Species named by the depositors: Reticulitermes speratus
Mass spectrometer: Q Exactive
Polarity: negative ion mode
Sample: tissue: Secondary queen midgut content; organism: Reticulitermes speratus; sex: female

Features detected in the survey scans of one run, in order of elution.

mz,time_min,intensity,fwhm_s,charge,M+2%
494.8206,7.46,1.7e4,32,-,-
414.8773,7.49,2.5e4,23,-,-
348.9280,7.49,2.3e4,115,-,-
397.8531,7.49,2.0e4,46,-,-
379.8771,7.49,1.9e4,10,-,-
450.8443,7.49,1.8e4,30,-,-
444.8876,7.49,1.6e4,48,-,-
459.8050,7.49,1.5e4,12,-,-
488.8786,7.49,1.5e4,21,-,-
412.8518,7.49,1.5e4,48,-,-
414.9115,7.52,1.8e4,23,-,-
385.8336,7.52,1.8e4,93,-,-
379.1556,7.52,1.3e4,20,-,-
336.8794,7.54,1.9e4,21,-,-
380.8995,7.54,1.8e4,54,-,-
417.8544,7.54,1.4e4,40,-,-
488.8084,7.54,1.4e4,37,-,-
257.9591,7.57,2.7e4,20,-,-
382.8851,7.57,1.7e4,40,-,-
493.8193,7.57,1.5e4,30,-,-
405.8631,7.57,1.4e4,31,-,-
420.8911,7.57,1.3e4,27,-,-
507.2530,7.60,2.0e4,7,-,-
410.8837,7.63,1.3e4,21,-,-
338.8745,7.67,1.7e4,14,-,-
421.8418,7.70,2.3e4,16,-,-
316.9474,7.74,1.4e4,63,-,-
529.8012,7.74,1.3e4,13,-,-
342.8963,7.76,2.5e4,48,-,-
254.9393,7.76,1.9e4,125,-,-
290.0098,7.76,1.7e4,114,-,-
283.9289,7.76,1.5e4,25,-,-
348.9841,7.76,1.3e4,12,-,-
362.8640,7.79,1.3e4,26,-,-
534.8038,7.82,1.8e4,19,-,-
410.8118,7.82,1.5e4,31,-,-
379.8769,7.82,1.5e4,10,-,-
348.8431,7.82,1.4e4,9,-,-
488.8781,7.84,1.9e4,63,-,-
299.8820,7.84,1.8e4,27,-,-
518.8305,7.84,1.7e4,6,-,-
330.9081,7.84,1.5e4,54,-,-
575.7858,7.84,1.3e4,15,-,-
381.8590,7.84,1.3e4,27,-,-
364.8869,7.86,1.7e4,20,-,-
386.8944,7.86,1.5e4,6,-,-
248.8997,7.89,1.7e4,14,-,-
400.8570,7.92,1.6e4,78,-,-
280.9164,7.92,1.3e4,26,-,-
292.9579,7.95,2.0e4,73,-,-
498.7836,7.95,2.0e4,57,-,-
459.8377,7.95,1.7e4,12,-,-
351.9048,7.95,1.3e4,23,-,-
275.1684,7.98,3.7e4,9,-,-
279.1633,7.98,2.7e4,10,-,-
457.0987,7.98,2.1e4,12,-,-
321.9043,7.98,1.7e4,123,-,-
318.8927,7.98,1.5e4,11,-,-
348.9399,7.98,1.5e4,25,-,-
343.1237,7.98,1.3e4,17,-,-
441.1260,8.02,2.5e4,20,-,-
271.9704,8.02,2.2e4,47,-,-
445.1477,8.02,2.2e4,17,-,-
447.1427,8.02,2.0e4,17,-,-
268.9721,8.02,2.0e4,65,-,-
469.7803,8.02,1.8e4,40,-,-
396.1458,8.02,1.7e4,14,-,-
323.9099,8.02,1.5e4,65,-,-
703.2610,8.02,1.4e4,17,-,-
262.0149,8.02,1.4e4,8,-,-
284.9497,8.02,1.4e4,13,-,-
232.8970,8.02,1.3e4,69,-,-
395.1292,8.05,1.9e4,19,-,-
607.0767,8.05,1.5e4,24,-,-
360.8803,8.05,1.3e4,32,-,-
478.8500,8.05,1.3e4,14,-,-
324.9422,8.08,3.7e4,171,-,-
450.8442,8.08,2.2e4,30,-,-
480.9893,8.08,1.9e4,77,-,-
402.9381,8.08,1.6e4,22,-,-
409.1455,8.08,1.5e4,11,-,-
444.9105,8.08,1.4e4,49,-,-
417.2854,8.10,2.2e4,77,-,-
353.8548,8.10,1.8e4,40,-,-
434.8720,8.10,1.6e4,9,-,-
343.8933,8.10,1.6e4,11,-,-
380.8650,8.10,1.6e4,91,-,-
302.9422,8.10,1.4e4,41,-,-
256.9365,8.10,1.3e4,19,-,-
501.8583,8.13,2.7e4,26,-,-
340.9064,8.13,1.9e4,120,-,-
426.9079,8.13,1.8e4,25,-,-
298.2465,8.13,1.5e4,112,-,-
358.8193,8.13,1.4e4,15,-,-
540.8208,8.15,2.1e4,139,-,-
434.1642,8.15,1.3e4,12,-,-
317.9653,8.17,1.8e4,34,-,-
346.9242,8.17,1.7e4,74,-,-
408.8938,8.17,1.5e4,47,-,-
480.1704,8.17,1.4e4,15,-,-
325.8534,8.17,1.3e4,36,-,-
334.9150,8.21,1.5e4,23,-,-
296.9345,8.23,1.3e4,10,-,-
466.8160,8.26,2.0e4,25,-,-
296.9973,8.26,1.8e4,33,-,-
491.8236,8.26,1.7e4,13,-,-
340.8543,8.26,1.7e4,31,-,-
419.9846,8.26,1.4e4,20,-,-
359.8978,8.30,1.7e4,97,-,-
268.8739,8.30,1.7e4,53,-,-
488.8077,8.30,1.6e4,14,-,-
430.8847,8.30,1.5e4,34,-,-
517.8318,8.33,2.1e4,32,-,-
476.8475,8.33,1.8e4,86,-,-
396.9092,8.33,1.6e4,29,-,-
427.8573,8.35,2.4e4,190,-,-
392.8692,8.35,1.9e4,66,-,-
446.9056,8.35,1.5e4,21,-,-
248.8997,8.35,1.3e4,18,-,-
330.8988,8.38,2.0e4,153,-,-
445.8312,8.38,1.5e4,62,-,-
396.8709,8.38,1.5e4,20,-,-
402.9259,8.38,1.5e4,53,-,-
375.8773,8.41,2.2e4,124,-,-
523.7736,8.41,1.7e4,12,-,-
359.9735,8.41,1.4e4,12,-,-
292.9671,8.41,1.3e4,28,-,-
492.8041,8.43,1.8e4,64,-,-
350.9230,8.43,1.5e4,46,-,-
450.8450,8.45,2.1e4,47,-,-
340.9066,8.45,1.9e4,85,-,-
310.8797,8.45,1.3e4,35,-,-
489.8273,8.49,2.1e4,145,-,-
318.9066,8.49,1.9e4,74,-,-
374.8461,8.49,1.5e4,23,-,-
313.2383,8.49,1.5e4,140,-,-
380.8995,8.49,1.3e4,12,-,-
273.8812,8.49,1.3e4,40,-,-
529.8022,8.52,2.1e4,19,-,-
469.7800,8.52,2.0e4,15,-,-
232.9439,8.52,1.4e4,60,-,-
300.9117,8.52,1.4e4,63,-,-
459.8040,8.52,1.4e4,19,-,-
308.9066,8.52,1.3e4,14,-,-
378.9803,8.52,1.3e4,14,-,-
404.8470,8.55,2.0e4,34,-,-
348.8693,8.55,1.6e4,33,-,-
412.8520,8.55,1.3e4,15,-,-
289.9365,8.59,2.3e4,48,-,-
321.9205,8.59,1.5e4,105,-,-
262.0147,8.59,1.3e4,33,-,-
256.9366,8.59,1.3e4,20,-,-
660.7086,8.62,2.1e4,21,-,-
413.2118,8.62,1.8e4,40,-,-
414.8770,8.62,1.8e4,39,-,-
330.9082,8.62,1.7e4,42,-,-
459.8373,8.62,1.5e4,48,-,-
412.8651,8.62,1.4e4,22,-,-
351.8671,8.62,1.3e4,28,-,-
458.8609,8.65,2.0e4,61,-,-
472.9041,8.65,1.8e4,28,-,-
317.8797,8.65,1.5e4,27,-,-
453.8573,8.68,2.8e4,39,-,-
321.2101,8.68,2.4e4,8,-,-
226.9610,8.68,1.7e4,47,-,-
330.8854,8.68,1.3e4,26,-,-
537.8176,8.70,2.0e4,12,-,-
300.9618,8.70,1.6e4,81,-,-
281.0029,8.70,1.4e4,19,-,-
382.8850,8.73,1.9e4,44,-,-
478.8491,8.73,1.6e4,19,-,-
325.8532,8.73,1.3e4,17,-,-
475.8488,8.75,2.1e4,37,-,-
337.9521,8.75,1.6e4,28,-,-
457.8346,8.75,1.6e4,20,-,-
498.7834,8.75,1.6e4,37,-,-
283.9291,8.75,1.4e4,23,-,-
348.9395,8.75,1.4e4,12,-,-
536.8025,8.75,1.3e4,14,-,-
342.8539,8.78,1.7e4,26,-,-
307.9367,8.81,2.1e4,9,-,-
363.9034,8.84,1.4e4,47,-,-
327.8867,8.84,1.4e4,56,-,-
317.8799,8.88,1.6e4,28,-,-
410.8116,8.88,1.4e4,34,-,-
547.1537,8.88,1.4e4,15,-,-
342.1173,8.91,2.5e4,27,-,-
374.8463,8.91,1.7e4,11,-,-
343.8930,8.91,1.6e4,44,-,-
379.8769,8.91,1.5e4,17,-,-
383.8799,8.91,1.3e4,13,-,-
429.8758,8.91,1.3e4,11,-,-
468.8168,8.94,1.7e4,19,-,-
318.9066,8.94,1.5e4,20,-,-
397.2256,8.97,3.1e4,8,-,-
521.8108,8.97,1.6e4,15,-,-
277.1443,8.97,1.5e4,58,-,-
434.1645,8.97,1.3e4,18,-,-
391.8713,8.97,1.3e4,27,-,-
348.9134,9.00,2.2e4,57,-,-
